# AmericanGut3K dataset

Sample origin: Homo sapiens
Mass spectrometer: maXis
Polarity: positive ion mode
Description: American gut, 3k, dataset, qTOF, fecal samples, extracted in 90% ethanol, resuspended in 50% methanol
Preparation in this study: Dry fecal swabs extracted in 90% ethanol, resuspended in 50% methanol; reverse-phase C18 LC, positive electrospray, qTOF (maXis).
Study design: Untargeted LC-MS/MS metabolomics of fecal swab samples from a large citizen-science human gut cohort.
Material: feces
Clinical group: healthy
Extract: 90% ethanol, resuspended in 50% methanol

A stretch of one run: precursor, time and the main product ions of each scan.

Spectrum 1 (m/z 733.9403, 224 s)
above 20% of base peak at m/z 89.060,133.085,166.090,177.110,731.461,733.932.
below 20% at m/z 134.087,155.102,221.141,254.142,287.099,353.220,441.302,587.096,592.378,648.402,722.947,723.450,723.944,726.432,730.960,731.954.

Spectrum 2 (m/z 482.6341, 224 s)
above 20% of base peak at m/z 89.061,102.069,124.080,133.085,166.086,177.111,199.124,221.138,232.133.
below 20% at m/z 80.055,107.067,146.095,188.104,209.097,210.123,211.122,215.136,239.155,265.208,298.155,396.074,455.763.

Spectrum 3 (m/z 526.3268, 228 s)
above 20% of base peak at m/z 89.058,102.068,133.085,155.099,166.092,177.112,188.105,210.116,215.128,221.137,232.130,243.153.
below 20% at m/z 87.049,124.081,134.088,144.084,146.091,175.097,199.126,254.143,265.166,276.165.

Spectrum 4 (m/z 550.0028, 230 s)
above 20% of base peak at m/z 89.060,133.086,155.100,177.112.
below 20% at m/z 87.045,102.068,117.089,118.069,124.080,134.091,146.094,166.090,186.115,199.123,221.137,232.132,239.148,243.148,276.169,298.178,548.284,548.336.

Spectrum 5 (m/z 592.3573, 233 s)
above 20% of base peak at m/z 89.059,117.092,124.081,133.087,155.098,177.114,221.138.
below 20% at m/z 87.045,90.044,134.087,161.112,166.094,191.771,232.127,276.158,297.148,299.132,332.933,337.184,366.152,584.989,589.319.

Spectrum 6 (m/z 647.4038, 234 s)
above 20% of base peak at m/z 215.128,259.156,611.367,647.399.
below 20% at m/z 89.061,102.071,133.084,189.112,214.994,216.135,260.155,303.171,303.190,347.203,434.713,609.649,612.369,629.028,629.372,631.405,644.018,645.015.

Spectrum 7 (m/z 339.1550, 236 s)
above 20% of base peak at m/z 339.158.
below 20% at m/z 110.057,135.082,137.098,145.100,153.088,154.944,155.087,173.099,206.048,215.124,228.149,229.037,296.193,297.990,298.695,300.113,309.096,316.158,333.146,337.090,337.158.

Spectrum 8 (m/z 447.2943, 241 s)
above 20% of base peak at m/z 428.317,447.292.
below 20% at m/z 95.082,130.070,133.091,135.080,145.097,147.965,164.104,170.086,188.070,212.916,230.150,242.055,272.323,370.207,400.242,429.323,430.322,431.319,435.667,438.730.

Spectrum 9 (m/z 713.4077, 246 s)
above 20% of base peak at m/z 311.200,339.196,340.199,357.210,358.214.
below 20% at m/z 135.080,147.080,155.004,159.116,173.096,201.139,203.104,203.142,237.127,241.122,293.186,311.096,312.201,354.207,359.214,383.193,691.833.

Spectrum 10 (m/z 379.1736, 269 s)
above 20% of base peak at m/z 379.176.
below 20% at m/z 96.992,114.051,119.080,123.114,133.104,147.081,159.120,180.187,185.134,218.855,241.147,261.148,266.912,291.119,317.005,319.157,327.123,345.224,361.281,364.942,377.239.

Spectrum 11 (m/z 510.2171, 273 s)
above 20% of base peak at m/z 441.192,459.207,460.210,487.199.
below 20% at m/z 141.095,159.113,201.059,228.100,231.128,303.043,317.140,333.213,383.133,395.192,405.166,423.188,447.729,470.409,473.743,478.223,488.212,488.723.

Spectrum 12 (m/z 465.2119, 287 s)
above 20% of base peak at m/z 465.208.
below 20% at m/z 86.095,101.059,109.067,123.080,133.104,137.137,147.116,193.060,204.145,222.157,233.142,344.208,345.165,347.194,381.143,382.091,382.744,405.184,407.200,409.271,462.952.

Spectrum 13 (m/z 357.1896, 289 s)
above 20% of base peak at m/z 357.186.
below 20% at m/z 81.068,95.081,131.086,145.104,161.098,180.105,189.049,231.127,232.149,237.143,245.216,251.154,285.181,287.042,335.379,355.138,355.190,355.244.

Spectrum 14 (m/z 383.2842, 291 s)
above 20% of base peak at m/z 171.138.
below 20% at m/z 133.083,172.141,365.256,366.260.

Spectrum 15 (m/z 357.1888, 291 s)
above 20% of base peak at m/z 357.189.
below 20% at m/z 131.085,136.118,157.099,159.116,166.101,171.139,177.162,179.154,187.026,225.981,259.122,259.170,276.108,278.031,283.239,312.919,322.205,326.165,333.850,355.207,355.232.

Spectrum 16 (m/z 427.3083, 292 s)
above 20% of base peak at m/z 171.137.
below 20% at m/z 89.060,133.088,172.142,409.280,410.266,411.288.

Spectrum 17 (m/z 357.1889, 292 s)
above 20% of base peak at m/z 357.187.
below 20% at m/z 116.058,117.069,121.100,131.078,149.129,187.064,215.133,219.178,241.111,246.154,294.289,299.179,303.145,306.030,311.109,311.997,323.246,340.255,345.232,355.194,355.248.

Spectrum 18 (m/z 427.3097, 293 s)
above 20% of base peak at m/z 171.138.
below 20% at m/z 133.086,172.141,409.278,410.283,427.305.

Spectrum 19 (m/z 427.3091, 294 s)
above 20% of base peak at m/z 171.138.
below 20% at m/z 89.061,172.140,409.279,410.287,427.308.

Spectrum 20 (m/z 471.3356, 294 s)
above 20% of base peak at m/z 171.138.
below 20% at m/z 89.060,133.086,172.141,453.307,454.309.

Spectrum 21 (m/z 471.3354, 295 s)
above 20% of base peak at m/z 171.138.
below 20% at m/z 89.058,133.085,172.141,453.305,454.310,469.206,471.333.

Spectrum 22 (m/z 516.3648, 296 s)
above 20% of base peak at m/z 171.138,497.332,514.358.
below 20% at m/z 89.060,133.087,172.142,177.111,498.337,516.362.

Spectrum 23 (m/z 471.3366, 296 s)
above 20% of base peak at m/z 171.138.
below 20% at m/z 133.088,172.143,173.145,453.305,454.306,469.202,471.333.

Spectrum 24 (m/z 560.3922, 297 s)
above 20% of base peak at m/z 171.138,541.359,558.384.
below 20% at m/z 89.059,133.086,172.141,177.112,542.362,560.390.

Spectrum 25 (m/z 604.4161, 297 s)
above 20% of base peak at m/z 171.138,602.411.
below 20% at m/z 89.060,127.112,133.086,172.141,173.144,177.114,585.385,586.384,604.418.

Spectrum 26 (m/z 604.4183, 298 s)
above 20% of base peak at m/z 171.138,602.412.
below 20% at m/z 89.060,133.085,172.142,177.111,585.384,586.392,604.414.

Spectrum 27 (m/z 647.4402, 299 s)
above 20% of base peak at m/z 171.138,647.440.
below 20% at m/z 89.061,133.086,172.141,177.113,303.217,629.410,630.413.

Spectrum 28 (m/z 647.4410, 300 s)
above 20% of base peak at m/z 171.138.
below 20% at m/z 89.058,133.085,172.142,303.219,629.411,630.418,647.437.

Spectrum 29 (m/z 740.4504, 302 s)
above 20% of base peak at m/z 740.448.
below 20% at m/z 199.148,263.138,299.190,321.134,360.100,363.984,391.147,413.275,437.249,439.219,442.278,461.182,595.325,598.320,672.332,675.183,704.860,709.788,710.113,721.121,737.318.

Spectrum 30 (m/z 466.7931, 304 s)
above 20% of base peak at m/z 133.088,171.137,409.159.
below 20% at m/z 118.925,133.112,161.096,165.132,188.101,273.980,276.999,287.168,347.183,349.199,356.132,373.132,391.145,407.205,409.222,411.171,418.150,432.169,447.252.

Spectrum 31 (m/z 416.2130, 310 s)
above 20% of base peak at m/z 119.085,135.079.
below 20% at m/z 97.028,105.070,111.042,118.079,120.088,131.081,133.065,136.085,143.083,161.131,165.167,215.033,265.275,277.007,281.171,357.144,391.142,397.227,397.316,409.159.

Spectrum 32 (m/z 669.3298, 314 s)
above 20% of base peak at m/z 357.148,358.150.
below 20% at m/z 119.052,153.074,159.132,168.108,187.143,190.948,231.973,261.184,335.165,336.132,357.100,357.736,358.242,360.148,485.093,489.343,524.291,529.442,571.336,663.305.

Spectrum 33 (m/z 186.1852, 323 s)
above 20% of base peak at m/z 186.187.
below 20% at m/z 132.961,134.908,135.953,137.963,181.951.

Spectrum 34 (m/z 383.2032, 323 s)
above 20% of base peak at m/z 383.204.
below 20% at m/z 79.056,107.082,129.073,149.128,157.113,175.138,185.119,201.131,239.137,249.202,263.161,267.073,307.266,323.180,324.186,344.792,347.267,351.136,363.236,381.237.

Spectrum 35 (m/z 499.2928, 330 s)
above 20% of base peak at m/z 175.147,201.165,497.239.
below 20% at m/z 119.082,133.101,147.118,159.111,171.134,177.130,261.186,283.102,301.222,319.205,321.202,377.190,378.193,437.154,437.221,438.209,457.193,496.264,496.816.

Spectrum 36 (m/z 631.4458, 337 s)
above 20% of base peak at m/z 199.169.
below 20% at m/z 89.059,133.087,177.110,200.174,613.417,614.419,631.447.

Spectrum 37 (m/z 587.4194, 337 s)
above 20% of base peak at m/z 199.169.
below 20% at m/z 89.060,133.085,177.110,200.173,569.387,570.388,587.419.

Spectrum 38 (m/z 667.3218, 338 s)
above 20% of base peak at m/z 667.327.
below 20% at m/z 183.119,195.008,227.182,287.201,347.217,348.225,359.229,371.162,489.252,527.262,547.288,549.265,587.313,605.297,607.316,609.283,647.369,664.392,664.904,665.356,665.428.

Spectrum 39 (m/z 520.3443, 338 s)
above 20% of base peak at m/z 517.298,518.298,520.340.
below 20% at m/z 101.098,104.109,149.133,184.075,185.007,199.166,209.127,215.162,263.237,318.212,350.222,355.219,379.285,431.272,461.253,472.176,502.764,517.230,518.372.

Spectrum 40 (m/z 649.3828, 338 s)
above 20% of base peak at m/z 649.373.
below 20% at m/z 144.078,147.124,155.014,160.125,171.000,199.168,207.003,210.121,225.063,281.032,317.061,345.211,347.224,347.276,409.741,467.326,575.277,587.307,588.329,642.626,647.430.

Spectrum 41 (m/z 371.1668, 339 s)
above 20% of base peak at m/z 121.064,371.162.
below 20% at m/z 91.060,95.083,109.100,122.066,129.072,135.081,147.080,161.098,173.094,187.112,189.131,219.178,245.185,249.183,263.196,335.232,336.240,353.210,353.252,354.251.

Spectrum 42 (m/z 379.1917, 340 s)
above 20% of base peak at m/z 379.190.
below 20% at m/z 85.105,121.104,125.097,133.969,145.126,159.112,199.166,200.174,228.206,262.249,280.967,339.960,341.208,359.222,362.801,377.206.

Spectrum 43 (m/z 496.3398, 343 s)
above 20% of base peak at m/z 171.139,184.072,199.173,435.239,496.345.
below 20% at m/z 85.103,119.086,235.011,237.223,251.833,266.981,277.004,310.238,353.107,375.210,383.362,385.114,400.755,419.175,420.195,439.316,461.306.

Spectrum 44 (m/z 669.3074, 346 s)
above 20% of base peak at m/z 227.182,609.287,667.328,669.314.
below 20% at m/z 133.106,157.097,159.109,166.094,228.181,243.121,305.229,311.245,349.205,427.249,429.222,489.239,549.258,550.269,551.276,607.307,610.295,611.304.

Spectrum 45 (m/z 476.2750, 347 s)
above 20% of base peak at m/z 433.238,476.280.
below 20% at m/z 100.074,119.083,153.083,162.098,196.989,215.998,217.169,261.117,299.180,313.271,397.257,398.331,415.227,430.702,434.235,437.248,449.170,454.173,456.208,474.141.

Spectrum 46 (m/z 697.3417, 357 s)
above 20% of base peak at m/z 637.334,695.361,697.347.
below 20% at m/z 83.087,133.087,136.126,163.079,171.128,173.133,199.150,311.200,324.267,361.199,397.239,457.256,550.099,577.299,580.339,635.347,636.346,638.315,694.336.

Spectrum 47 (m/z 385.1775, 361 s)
above 20% of base peak at m/z 385.178.
below 20% at m/z 95.086,109.101,130.084,148.061,149.133,168.092,213.164,219.862,247.072,263.244,265.195,268.121,281.156,337.217,340.012,345.051,360.228,363.742,364.162,383.233,383.287.

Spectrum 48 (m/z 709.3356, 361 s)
above 20% of base peak at m/z 649.319,709.345.
below 20% at m/z 102.069,131.081,135.079,160.121,195.124,209.126,221.133,235.174,243.218,296.197,309.169,320.883,345.245,469.248,529.286,589.299,590.300,602.871,706.427,707.459.

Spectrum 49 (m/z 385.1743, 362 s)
above 20% of base peak at m/z 155.090,166.129,173.003,251.201,253.849,259.119,265.167,283.969,307.949,320.283,333.943,341.908,343.221,360.229,361.211,365.257,368.267,382.223,383.323.
below 20% at m/z 245.048,359.228.

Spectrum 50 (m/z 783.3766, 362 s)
above 20% of base peak at m/z 603.324,723.362,779.407,781.394,783.384.
below 20% at m/z 87.044,89.061,105.911,133.085,161.144,202.079,233.192,367.156,385.184,541.318,542.312,663.346,719.349,721.376,724.360,759.370,780.388.

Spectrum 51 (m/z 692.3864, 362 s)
above 20% of base peak at m/z 89.059,117.074,121.101,131.085,133.086,133.100,160.121,173.132,199.145,255.214,315.235,375.198,375.251,457.264,495.292,515.304,615.337,616.346,635.346,637.337,689.452,692.392.

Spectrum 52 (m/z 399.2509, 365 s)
above 20% of base peak at m/z 119.086,199.073,299.167,376.996,399.256.
below 20% at m/z 98.976,98.987,101.095,102.098,130.071,143.010,148.093,160.128,163.030,243.097,281.149,283.244,300.164,308.192,365.271,379.321,397.235.

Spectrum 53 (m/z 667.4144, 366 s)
above 20% of base peak at m/z 89.059,127.150,131.070,133.085,166.092,177.113,247.206,291.234,298.168,659.745,664.442,665.426,665.760,667.409.
below 20% at m/z 117.092,155.102,227.198,309.189,355.229,660.412,662.069,664.105.

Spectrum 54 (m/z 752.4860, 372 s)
above 20% of base peak at m/z 752.486.
below 20% at m/z 89.060,133.086,227.200,228.204,551.307,748.529,749.450,749.954,750.457,750.958.

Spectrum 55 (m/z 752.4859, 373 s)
above 20% of base peak at m/z 752.486.
below 20% at m/z 89.060,133.086,227.198,228.204,229.205,551.304,748.525,749.449,749.951,750.453,750.957.

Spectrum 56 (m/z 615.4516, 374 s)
above 20% of base peak at m/z 227.200.
below 20% at m/z 89.060,133.086,177.112,228.204,597.421,598.425,615.450.

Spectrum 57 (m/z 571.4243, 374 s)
above 20% of base peak at m/z 227.200,553.396.
below 20% at m/z 89.060,133.086,228.204,554.399,571.425.

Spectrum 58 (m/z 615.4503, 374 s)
above 20% of base peak at m/z 227.201.
below 20% at m/z 89.060,133.086,228.204,597.422,598.426,615.451.

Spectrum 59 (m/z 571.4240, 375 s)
above 20% of base peak at m/z 227.200.
below 20% at m/z 89.060,133.086,177.112,228.203,553.395,554.399,571.425.

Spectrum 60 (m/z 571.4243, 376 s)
above 20% of base peak at m/z 227.201.
below 20% at m/z 89.060,133.085,228.204,553.396,554.399,571.425.

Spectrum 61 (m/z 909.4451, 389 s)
above 20% of base peak at m/z 909.454.
below 20% at m/z 117.070,119.087,135.109,159.116,177.108,185.140,239.163,263.190,369.234,527.362,549.320,553.306,609.338,669.369,671.408,729.377,789.389,790.405,849.424,850.426,907.496.

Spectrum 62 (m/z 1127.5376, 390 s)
above 20% of base peak at m/z 1007.502,1125.547,1127.527.
below 20% at m/z 151.047,157.091,161.136,290.216,359.253,425.325,703.376,725.379,827.400,885.491,887.425,888.463,1005.498,1009.526,1039.796,1066.523,1067.512,1123.545,1124.522.

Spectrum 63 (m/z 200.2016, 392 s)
above 20% of base peak at m/z 200.203.
below 20% at m/z 80.948,84.081,128.952,129.067,182.187.
